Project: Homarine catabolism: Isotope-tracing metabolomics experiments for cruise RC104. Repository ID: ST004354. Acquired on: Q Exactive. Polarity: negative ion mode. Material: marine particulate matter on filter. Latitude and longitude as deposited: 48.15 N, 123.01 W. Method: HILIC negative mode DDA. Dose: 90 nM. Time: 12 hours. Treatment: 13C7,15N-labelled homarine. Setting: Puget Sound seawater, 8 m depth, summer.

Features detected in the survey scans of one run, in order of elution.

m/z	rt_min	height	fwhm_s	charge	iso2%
233.066	3.66	6.2e4	29	-	-
90.008	3.66	1.9e4	15	-	-
198.078	3.66	1.7e4	10	-	-
116.024	3.66	1.6e4	8	-	-
61.025	3.66	1.5e4	21	-	-
95.984	3.66	1.3e4	14	-	-
63.991	3.66	1.2e4	23	-	-
211.279	3.69	4.7e4	12	-	-
173.045	3.69	2.7e4	34	-	-
61.003	3.69	1.7e4	61	-	-
135.055	3.69	1.7e4	36	-	-
211.066	3.69	1.4e4	15	-	-
133.039	3.69	1.2e4	9	-	-
121.028	3.70	3.0e4	18	-	-
117.091	3.72	1.5e4	21	-	-
145.969	3.72	1.4e4	9	-	-
145.013	3.74	2.1e4	20	-	-
250.036	3.74	1.3e4	47	-	-
172.957	3.76	4.9e4	135	-	-
61.114	3.76	4.3e4	12	-	-
186.113	3.76	3.7e4	32	-	-
150.921	3.76	2.1e4	14	-	-
154.946	3.76	1.7e4	38	-	-
125.899	3.76	1.6e4	7	-	-
127.039	3.79	1.7e4	12	-	-
80.010	3.81	5.7e4	51	-	-
148.923	3.81	2.2e4	19	-	-
191.055	3.81	1.2e4	18	-	-
93.044	3.86	6.0e4	24	-	-
131.035	3.86	5.1e4	5	-	-
171.067	3.86	4.1e4	5	-	-
189.077	3.86	1.9e4	57	-	-
89.013	3.86	1.5e4	42	-	-
138.038	3.86	1.4e4	21	-	-
194.939	3.86	1.2e4	10	-	-
93.016	3.90	2.2e4	51	-	-
211.912	3.92	3.1e4	8	-	-
66.008	3.92	2.2e4	41	-	-
76.990	3.92	1.8e4	13	-	-
337.330	3.92	1.4e4	25	-	-
212.026	3.95	1.8e4	68	-	-
94.028	3.95	1.6e4	40	-	-
120.055	3.97	7.7e4	8	-	-
145.051	3.97	7.6e4	8	-	-
105.044	3.97	7.1e4	26	-	-
211.279	3.97	5.5e4	7	-	-
130.040	3.97	4.6e4	8	-	-
111.055	3.97	4.1e4	31	-	-
118.040	3.99	6.1e4	7	-	-
131.035	3.99	5.1e4	10	-	-
133.051	3.99	4.5e4	9	-	-
171.067	3.99	4.4e4	7	-	-
159.066	3.99	3.7e4	5	-	-
122.035	3.99	3.5e4	20	-	-
162.066	3.99	3.5e4	8	-	-
186.078	3.99	3.3e4	24	-	-
146.071	3.99	2.9e4	20	-	-
149.046	3.99	2.1e4	24	-	-
161.082	3.99	1.5e4	29	-	-
212.874	4.01	5.7e4	9	-	-
121.028	4.01	3.3e4	12	-	-
111.019	4.01	3.0e4	42	-	-
212.123	4.03	1.6e4	48	-	-
131.070	4.03	1.5e4	62	-	-
143.070	4.06	4.0e4	35	-	-
212.017	4.06	3.7e4	15	-	-
115.039	4.06	3.5e4	14	-	-
302.024	4.06	2.3e4	30	-	-
112.984	4.08	1.5e4	54	-	-
115.002	4.08	1.3e4	21	-	-
110.043	4.10	1.5e4	42	-	-
212.027	4.10	1.3e4	8	-	-
61.017	4.12	9.1e4	11	-	-
122.023	4.12	2.8e4	28	-	-
135.066	4.12	1.5e4	39	-	-
61.002	4.12	1.3e4	14	-	-
96.976	4.14	8.8e4	182	-	-
145.051	4.14	7.0e4	12	-	-
134.035	4.14	5.3e4	30	-	-
61.036	4.14	4.0e4	20	-	-
200.002	4.14	2.3e4	16	-	-
162.077	4.14	1.4e4	21	-	-
212.361	4.14	1.3e4	15	-	-
141.000	4.16	7.4e4	54	-	-
133.039	4.16	1.6e4	21	-	-
152.045	4.16	1.4e4	38	-	-
110.957	4.18	1.5e4	20	-	-
213.011	4.21	6.3e4	45	2	-
108.038	4.21	1.5e4	25	-	-
160.051	4.21	1.4e4	27	-	-
211.786	4.26	1.4e4	7	-	-
61.115	4.28	8.5e4	5	-	-
95.975	4.30	4.1e4	146	-	-
185.012	4.30	1.7e4	18	-	-
116.024	4.30	1.6e4	25	-	-
103.998	4.30	1.5e4	143	-	-
235.953	4.30	1.4e4	36	-	-
61.017	4.32	3.8e4	8	-	-
121.028	4.34	2.0e4	5	-	-
115.006	4.34	1.2e4	27	-	-
125.899	4.37	1.7e4	42	-	-
155.001	4.39	5.0e4	20	-	-
107.933	4.39	1.2e4	36	-	-
160.971	4.39	1.2e4	11	-	-
145.051	4.41	8.4e4	12	-	-
91.021	4.41	4.8e4	26	-	-
133.051	4.41	4.0e4	4	-	-
212.124	4.43	1.6e4	16	-	-
188.092	4.43	1.4e4	31	-	-
200.002	4.43	1.3e4	7	-	-
61.036	4.46	3.4e4	23	-	-
103.039	4.46	2.3e4	37	-	-
104.927	4.46	1.2e4	9	-	-
61.115	4.48	8.4e4	6	-	-
87.007	4.48	8.4e4	25	-	-
212.131	4.48	3.8e4	29	-	-
186.078	4.48	2.8e4	12	-	-
61.017	4.49	8.1e4	6	-	-
211.912	4.49	3.7e4	17	-	-
131.035	4.49	3.5e4	10	-	-
144.056	4.49	2.6e4	29	-	-
117.091	4.49	1.3e4	42	-	-
135.034	4.49	1.2e4	24	-	-
292.192	4.51	2.4e4	13	-	-
156.056	4.51	1.3e4	12	-	-
84.044	4.51	1.2e4	18	-	-
85.039	4.51	1.2e4	29	-	-
265.157	4.54	1.6e4	113	-	-
115.039	4.58	8.7e4	41	-	-
152.038	4.58	2.9e4	24	-	-
474.285	4.58	1.4e4	52	-	-
302.025	4.60	3.0e4	38	-	-
154.946	4.60	1.5e4	59	-	-
297.153	4.60	1.5e4	34	-	-
157.086	4.60	1.4e4	29	-	-
198.078	4.65	2.7e4	8	-	-
133.040	4.65	1.7e4	20	-	-
211.066	4.65	1.4e4	26	-	-
95.984	4.65	1.2e4	21	-	-
207.087	4.69	1.5e4	28	-	-
139.002	4.69	1.5e4	18	-	-
189.077	4.71	1.5e4	12	-	-
165.077	4.71	1.5e4	28	-	-
77.968	4.71	1.2e4	32	-	-
171.102	4.76	1.5e4	13	-	-
76.987	4.78	2.4e4	7	-	-
151.006	4.78	2.3e4	25	-	-
61.026	4.78	2.1e4	37	-	-
105.044	4.80	9.4e4	17	-	-
121.051	4.80	9.3e4	5	-	-
120.055	4.80	8.8e4	13	-	-
123.055	4.80	8.0e4	25	-	-
111.055	4.80	7.7e4	14	-	-
148.051	4.80	7.5e4	9	-	-
133.051	4.80	7.2e4	8	-	-
65.013	4.80	6.8e4	22	-	-
110.035	4.80	6.6e4	13	-	-
150.066	4.80	6.6e4	9	-	-
136.050	4.80	6.3e4	17	-	-
124.050	4.80	6.0e4	11	-	-
171.067	4.80	5.6e4	5	-	-
163.062	4.80	5.5e4	11	-	-
118.040	4.80	5.5e4	18	-	-
131.035	4.80	4.6e4	17	-	-
138.066	4.80	4.4e4	8	-	-
147.067	4.80	4.2e4	17	-	-
65.997	4.80	4.2e4	26	-	-
162.066	4.80	3.9e4	9	-	-
122.035	4.80	3.9e4	29	-	-
159.067	4.80	3.9e4	14	-	-
95.024	4.80	3.7e4	21	-	-
108.055	4.80	3.7e4	8	-	-
212.018	4.80	3.5e4	12	-	-
108.019	4.80	2.9e4	10	-	-
135.066	4.80	2.7e4	14	-	-
121.039	4.80	2.6e4	34	-	-
66.008	4.80	2.6e4	26	-	-
173.082	4.80	2.5e4	22	-	-
177.077	4.80	2.4e4	17	-	-
172.062	4.80	2.0e4	21	-	-
113.034	4.80	1.8e4	11	-	-
74.023	4.80	1.8e4	15	-	-
152.045	4.80	1.8e4	8	-	-
69.008	4.80	1.7e4	10	-	-
123.019	4.80	1.7e4	46	-	-
161.082	4.80	1.4e4	24	-	-
139.050	4.80	1.2e4	23	-	-
337.330	4.83	1.5e4	25	-	-
116.024	4.85	1.4e4	18	-	-
236.124	4.85	1.3e4	38	-	-
61.115	4.87	9.2e4	14	-	-
141.000	4.87	8.4e4	43	-	-
134.071	4.87	2.7e4	26	-	-
61.002	4.87	1.6e4	13	-	-
101.034	4.87	1.3e4	8	-	-
110.023	4.87	1.2e4	17	-	-
61.017	4.89	9.2e4	5	-	-
212.131	4.89	4.2e4	39	-	-
167.931	4.89	3.8e4	17	-	-
80.915	4.89	3.6e4	15	-	-
121.028	4.93	3.0e4	81	-	-
135.049	4.93	2.2e4	27	-	-
211.786	4.93	1.5e4	48	-	-
98.035	4.93	1.4e4	5	-	-
119.024	4.93	1.3e4	20	-	-
212.017	4.95	4.2e4	14	-	-
90.008	4.95	1.5e4	33	-	-
302.026	4.97	4.5e4	10	-	-
212.026	4.97	1.6e4	11	-	-
171.102	4.97	1.2e4	43	-	-
61.017	4.99	7.6e4	16	-	-
212.362	4.99	1.3e4	8	-	-
68.013	5.04	4.8e4	27	-	-
99.019	5.04	4.5e4	38	-	-
133.051	5.04	2.6e4	8	-	-
136.046	5.04	1.6e4	15	-	-
101.023	5.04	1.3e4	7	-	-
207.944	5.06	2.4e4	8	-	-
146.096	5.06	2.3e4	104	-	-
61.003	5.06	1.5e4	39	-	-
248.973	5.09	2.2e4	78	-	-
235.953	5.09	1.9e4	22	-	-
252.930	5.09	1.6e4	8	-	-
355.187	5.09	1.3e4	8	-	-
129.018	5.11	4.7e4	38	-	-
157.011	5.11	1.6e4	25	-	-
158.955	5.13	1.7e4	11	-	-
135.043	5.15	2.3e4	29	-	-
215.099	5.15	1.3e4	9	-	-
93.000	5.17	8.4e4	20	-	-
143.107	5.17	5.8e4	167	-	-
101.980	5.17	4.2e4	70	-	-
164.963	5.17	2.5e4	5	-	-
211.911	5.17	2.5e4	49	-	-
210.945	5.17	1.4e4	8	-	-
125.899	5.17	1.2e4	13	-	-
61.115	5.19	8.9e4	6	-	-
161.912	5.19	4.6e4	8	-	-
228.069	5.19	1.9e4	97	-	-
231.943	5.22	6.2e4	38	-	-
62.113	5.22	2.7e4	18	-	-
186.905	5.22	2.5e4	39	-	-
61.861	5.22	2.2e4	23	-	-
212.361	5.22	1.2e4	8	-	-
61.017	5.24	9.0e4	6	-	-
62.984	5.24	7.9e4	31	-	-
197.042	5.24	2.7e4	15	-	-
316.921	5.26	3.7e4	28	-	-
241.898	5.26	2.7e4	33	-	-
211.066	5.26	1.5e4	6	-	-
124.000	5.26	1.5e4	30	-	-
248.893	5.28	6.9e4	30	-	-
212.874	5.28	5.1e4	49	-	-
273.076	5.28	2.7e4	50	-	-
401.898	5.28	2.5e4	33	-	-
61.005	5.28	1.5e4	20	-	-
212.025	5.31	2.1e4	88	-	-
236.124	5.31	1.5e4	14	-	-
212.017	5.32	4.2e4	27	-	-
245.894	5.32	4.0e4	33	-	-
61.036	5.32	3.3e4	9	-	-
250.891	5.32	3.2e4	18	-	-
124.983	5.32	2.9e4	20	-	-
215.082	5.32	2.1e4	36	-	-
61.026	5.32	1.7e4	42	-	-
112.984	5.32	1.7e4	38	-	-
243.899	5.34	9.3e4	43	-	-
211.279	5.34	5.6e4	51	-	-
62.013	5.34	2.5e4	13	-	-
225.926	5.34	2.4e4	29	-	-
210.945	5.34	1.9e4	30	-	-
212.132	5.37	3.5e4	23	-	-
215.837	5.37	1.2e4	27	-	-
73.028	5.39	7.6e4	41	-	-
61.998	5.39	3.2e4	39	-	-
61.014	5.39	2.1e4	26	-	-
339.926	5.39	1.7e4	19	-	-
162.939	5.41	2.1e4	33	-	-
297.153	5.41	1.6e4	14	-	-
129.054	5.41	1.6e4	13	-	-
149.060	5.43	1.5e4	18	-	-
133.051	5.45	5.4e4	15	-	-
207.066	5.45	3.9e4	67	-	-
134.071	5.45	2.3e4	16	-	-
61.016	5.45	1.4e4	10	-	-
61.036	5.50	2.2e4	8	-	-
133.039	5.50	2.1e4	6	-	-
181.937	5.50	1.3e4	25	-	-
158.955	5.50	1.3e4	12	-	-
113.034	5.54	1.2e4	22	-	-
167.952	5.56	1.7e4	16	-	-
235.953	5.58	1.3e4	10	-	-
71.012	5.60	5.8e4	52	-	-
133.051	5.60	3.5e4	29	-	-
207.944	5.60	1.4e4	53	-	-
98.965	5.62	1.9e4	27	-	-
157.122	5.65	5.3e4	183	-	-
252.930	5.67	1.9e4	36	-	-
62.013	5.67	1.8e4	13	-	-
186.958	5.69	1.6e4	29	-	-
61.004	5.69	1.4e4	11	-	-
136.050	5.71	5.8e4	7	-	-
119.024	5.71	2.2e4	4	-	-
189.077	5.71	2.0e4	8	-	-
61.026	5.71	1.8e4	52	-	-
173.082	5.71	1.8e4	14	-	-
146.035	5.71	1.6e4	14	-	-
147.019	5.71	1.3e4	20	-	-
61.115	5.74	8.7e4	9	-	-
61.036	5.74	4.3e4	16	-	-
212.133	5.74	3.1e4	9	-	-
135.055	5.74	1.8e4	15	-	-
212.362	5.74	1.5e4	11	-	-
212.027	5.74	1.4e4	16	-	-
133.059	5.74	1.3e4	12	-	-
211.279	5.76	3.7e4	8	-	-
156.056	5.76	1.4e4	28	-	-
61.990	5.78	2.8e4	15	-	-
74.023	5.80	1.9e4	19	-	-
121.051	5.83	7.1e4	7	-	-
171.067	5.83	6.7e4	12	-	-
134.035	5.83	6.6e4	15	-	-
130.040	5.83	6.5e4	16	-	-
131.035	5.83	6.5e4	7	-	-
123.055	5.83	6.4e4	15	-	-
133.051	5.83	6.3e4	11	-	-
148.050	5.83	5.8e4	13	-	-
157.051	5.83	5.4e4	6	-	-
118.040	5.83	5.3e4	8	-	-
147.066	5.83	5.0e4	11	-	-
150.066	5.83	4.7e4	15	-	-
163.061	5.83	4.5e4	7	-	-
122.035	5.83	4.4e4	11	-	-
159.067	5.83	4.0e4	7	-	-
186.078	5.83	3.9e4	28	-	-
96.055	5.83	3.7e4	15	-	-
177.077	5.83	3.6e4	6	-	-
116.024	5.83	2.7e4	11	-	-
119.060	5.83	2.6e4	15	-	-
144.056	5.83	2.3e4	54	-	-
198.078	5.83	2.1e4	9	-	-
172.062	5.83	2.1e4	7	-	-
149.046	5.83	2.0e4	24	-	-
90.008	5.83	1.9e4	11	-	-
108.019	5.83	1.7e4	19	-	-
161.082	5.83	1.6e4	9	-	-
135.066	5.83	1.6e4	6	-	-
61.019	5.83	1.4e4	20	-	-
212.236	5.85	3.0e4	7	-	-
112.984	5.85	1.6e4	38	-	-
110.043	5.85	1.2e4	19	-	-
123.019	5.85	1.2e4	8	-	-
132.019	5.87	1.3e4	38	-	-
152.038	5.90	2.1e4	21	-	-
61.009	5.90	1.4e4	21	-	-
141.000	5.94	8.5e4	66	-	-
212.018	5.94	3.7e4	24	-	-
129.018	5.94	1.6e4	9	-	-
236.124	5.94	1.6e4	22	-	-
61.115	5.96	9.3e4	17	-	-
162.959	5.96	2.0e4	48	-	-
82.048	5.98	2.1e4	28	-	-
113.034	5.98	1.2e4	9	-	-
136.050	6.00	4.0e4	5	-	-
138.066	6.00	3.4e4	7	-	-
143.070	6.00	1.2e4	57	-	-
91.039	6.02	5.3e4	14	-	-
61.036	6.05	3.2e4	28	-	-
211.066	6.05	1.4e4	21	-	-
211.787	6.05	1.2e4	15	-	-
212.131	6.07	3.9e4	11	-	-
211.912	6.07	2.9e4	11	-	-
238.127	6.07	2.0e4	59	-	-
281.248	6.07	1.9e4	58	-	-
160.014	6.07	1.3e4	31	-	-
172.006	6.09	5.4e4	19	-	-
61.115	6.12	6.8e4	7	-	-
143.056	6.12	4.1e4	24	-	-
211.279	6.12	3.7e4	10	-	-
143.063	6.14	1.9e4	19	-	-
198.078	6.14	1.5e4	7	-	-
101.034	6.14	1.4e4	44	-	-
133.051	6.16	4.6e4	12	-	-
131.035	6.16	4.4e4	24	-	-
292.192	6.16	2.0e4	31	-	-
87.007	6.16	1.4e4	23	-	-
125.898	6.16	1.3e4	69	-	-
216.076	6.16	1.3e4	11	-	-
99.066	6.16	1.3e4	20	-	-
74.023	6.16	1.3e4	32	-	-
108.038	6.16	1.2e4	14	-	-
90.008	6.16	1.2e4	12	-	-
61.000	6.18	8.5e4	24	-	-
136.039	6.18	8.2e4	31	-	-
61.014	6.18	1.9e4	46	-	-
149.060	6.21	1.6e4	51	-	-
107.037	6.23	1.5e4	12	-	-
133.059	6.23	1.2e4	10	-	-
115.075	6.25	9.2e4	313	-	-
212.132	6.25	3.1e4	7	-	-
